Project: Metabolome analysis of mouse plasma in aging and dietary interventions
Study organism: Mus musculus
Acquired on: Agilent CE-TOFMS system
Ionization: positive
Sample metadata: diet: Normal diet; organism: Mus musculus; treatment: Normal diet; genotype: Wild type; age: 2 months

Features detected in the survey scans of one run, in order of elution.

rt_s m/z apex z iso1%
2222 66.992 3.3e3 - -
2222 66.653 4.2e3 - -
2224 65.921 1.0e4 - -
2224 162.995 3.9e3 - -
2225 66.024 8.9e3 - -
2226 66.672 4.4e3 - -
2226 107.072 3.4e3 - -
2226 297.245 3.0e3 - -
2226 66.230 8.5e3 - -
2228 68.998 5.5e3 - -
2228 87.080 2.8e3 - -
2229 66.484 5.2e3 - -
2230 116.996 5.9e3 - -
2230 66.983 3.1e3 - -
2230 66.033 8.4e3 - -
2230 83.149 3.0e3 - -
2231 84.962 2.8e3 - -
2232 66.804 3.7e3 - -
2232 66.455 5.5e3 - -
2232 68.016 4.1e3 - -
2232 107.069 3.8e3 - -
2234 66.870 3.4e3 - -
2234 67.299 2.8e3 - -
2235 64.017 4.1e3 - -
2236 66.028 8.8e3 - -
2236 153.030 6.7e3 - -
2236 135.027 3.2e3 - -
2238 267.228 2.6e3 - -
2238 66.446 5.8e3 - -
2239 66.160 1.3e4 - -
2241 182.033 3.3e3 - -
2241 297.239 2.9e3 1 25
2243 97.172 4.0e3 - -
2244 66.540 5.2e3 - -
2244 66.898 3.4e3 - -
2244 267.228 2.7e3 - -
2246 67.219 3.0e3 - -
2246 68.076 2.7e3 - -
2247 107.069 4.1e3 - -
2248 87.080 2.7e3 - -
2249 67.021 3.2e3 - -
2249 135.027 2.7e3 - -
2250 66.196 9.9e3 - -
2250 425.220 6.5e3 - -
2250 107.073 3.8e3 - -
2250 182.038 2.7e3 - -
2250 64.976 2.7e3 - -
2252 83.149 2.7e3 - -
2256 66.160 1.3e4 - -
2257 66.230 8.0e3 - -
2258 425.220 6.8e3 - -
2258 66.983 3.2e3 - -
2258 134.997 5.9e3 - -
2258 135.027 3.1e3 - -
2259 107.069 3.5e3 - -
2260 65.991 9.2e3 - -
2260 182.033 3.1e3 - -
2260 66.822 3.6e3 - -
2260 385.291 2.8e3 - -
2262 64.980 2.7e3 - -
2262 83.149 2.7e3 - -
2263 311.260 4.3e3 - -
2264 66.917 3.5e3 - -
2265 68.017 4.0e3 - -
2266 116.997 5.4e3 - -
2266 122.059 4.4e3 - -
2266 84.962 2.7e3 - -
2266 64.020 3.1e3 - -
2268 107.069 3.4e3 - -
2268 129.034 2.6e3 - -
2270 66.639 4.4e3 - -
2270 93.092 5.1e3 - -
2272 153.031 6.7e3 - -
2272 162.991 4.2e3 - -
2273 425.213 6.8e3 - -
2273 66.512 5.0e3 - -
2273 135.023 3.0e3 - -
2273 68.076 2.8e3 - -
2276 66.160 1.3e4 - -
2276 67.171 3.5e3 - -
2277 66.709 4.0e3 - -
2277 64.017 3.8e3 - -
2278 182.033 2.7e3 - -
2279 219.055 5.2e3 - -
2279 87.080 2.8e3 - -
2279 84.959 2.8e3 - -
2281 65.818 1.2e4 - -
2281 55.037 1.1e4 - -
2281 311.261 4.2e3 - -
2282 66.324 6.8e3 - -
2283 65.864 1.1e4 - -
2284 66.160 1.3e4 - -
2284 66.206 9.6e3 - -
2284 162.991 3.5e3 - -
2285 68.020 3.9e3 - -
2286 457.353 3.2e3 - -
2287 177.011 1.2e4 - -
2287 195.039 1.0e4 - -
2287 97.172 6.2e3 - -
2287 161.031 6.0e3 - -
2287 163.020 4.6e3 - -
2287 83.149 2.7e3 - -
2288 107.069 4.4e3 - -
2289 112.028 9.4e3 - -
2289 251.109 2.7e3 - -
2290 269.058 1.2e4 1 11
2290 253.078 7.0e3 1 24
2290 151.060 4.6e3 - -
2291 179.079 5.4e3 - -
2291 171.090 3.3e3 - -
2292 69.004 3.3e3 - -
2293 66.549 4.6e3 - -
2293 297.239 4.4e3 - -
2294 644.012 8.8e3 - -
2294 66.568 4.5e3 - -
2294 66.738 4.0e3 - -
2294 66.160 1.2e4 - -
2294 311.254 7.9e3 - -
2294 310.237 4.3e3 - -
2296 229.070 9.7e3 - -
2296 249.077 4.9e3 - -
2296 151.066 6.0e3 - -
2297 204.577 6.9e3 - -
2297 212.064 6.2e3 - -
2297 413.324 4.2e3 - -
2298 369.301 5.8e3 - -
2298 73.031 2.8e3 - -
2298 166.042 4.1e3 - -
2298 213.064 2.9e3 - -
2298 104.041 2.6e3 - -
2299 66.644 4.1e3 - -
2301 197.087 8.2e3 - -
2301 66.954 2.9e3 - -
2304 211.561 2.7e3 - -
2304 248.086 8.5e3 2 27
2304 195.062 5.3e3 - -
2304 160.052 2.8e3 - -
2304 213.071 2.8e3 - -
2304 174.536 2.8e3 - -
2305 194.072 8.3e3 2 34
2305 240.098 6.9e3 - -
2305 204.577 6.6e3 - -
2306 202.563 3.4e3 - -
2306 93.840 3.1e3 - -
2306 239.081 3.0e3 - -
2306 173.077 2.6e3 - -
2306 246.073 7.4e3 2 32
2306 292.093 5.7e3 2 21
2306 181.036 2.8e3 - -
2307 283.091 6.6e3 - -
2307 151.095 5.1e3 - -
2307 385.292 2.9e3 - -
2308 149.118 9.7e3 - -
2309 76.049 1.1e4 - -
2309 284.102 3.8e3 - -
2309 185.385 2.7e3 - -
2310 126.076 5.8e3 - -
2310 371.112 4.0e3 - -
2310 163.132 4.0e3 - -
2310 193.090 3.7e3 - -
2310 93.438 7.5e3 - -
2310 195.069 4.6e3 - -
2310 288.077 4.0e3 - -
2311 103.039 6.4e3 - -
2311 107.073 5.2e3 - -
2311 115.552 2.6e3 - -
2312 95.060 1.3e4 - -
2312 117.043 6.3e3 - -
2312 93.349 1.0e4 - -
2312 238.083 5.5e3 2 34
2312 385.284 3.5e3 - -
2312 217.093 3.0e3 - -
2313 66.559 4.1e3 - -
2313 151.067 3.1e3 - -
2313 123.067 2.6e3 - -
2314 380.112 1.2e4 2 37
2314 207.084 1.2e4 1 12
2314 159.055 1.2e4 - -
2314 93.377 1.0e4 - -
2314 75.156 6.8e3 - -
2314 282.091 6.3e3 2 48
2314 290.079 5.8e3 - -
2314 146.056 5.1e3 - -
2314 352.583 3.4e3 - -
2314 289.094 3.0e3 - -
2314 205.072 2.8e3 - -
2314 246.573 2.7e3 - -
2315 372.121 7.1e3 2 39
2315 97.032 6.0e3 - -
2315 292.093 4.9e3 2 27
2315 201.570 3.7e3 - -
2315 328.106 2.9e3 - -
2316 256.108 2.7e3 - -
2316 209.560 5.4e3 - -
2316 66.474 4.7e3 - -
2317 249.077 4.0e3 - -
2317 317.086 3.1e3 - -
2318 426.220 3.4e3 - -
2318 229.147 2.6e3 - -
2318 66.333 5.7e3 - -
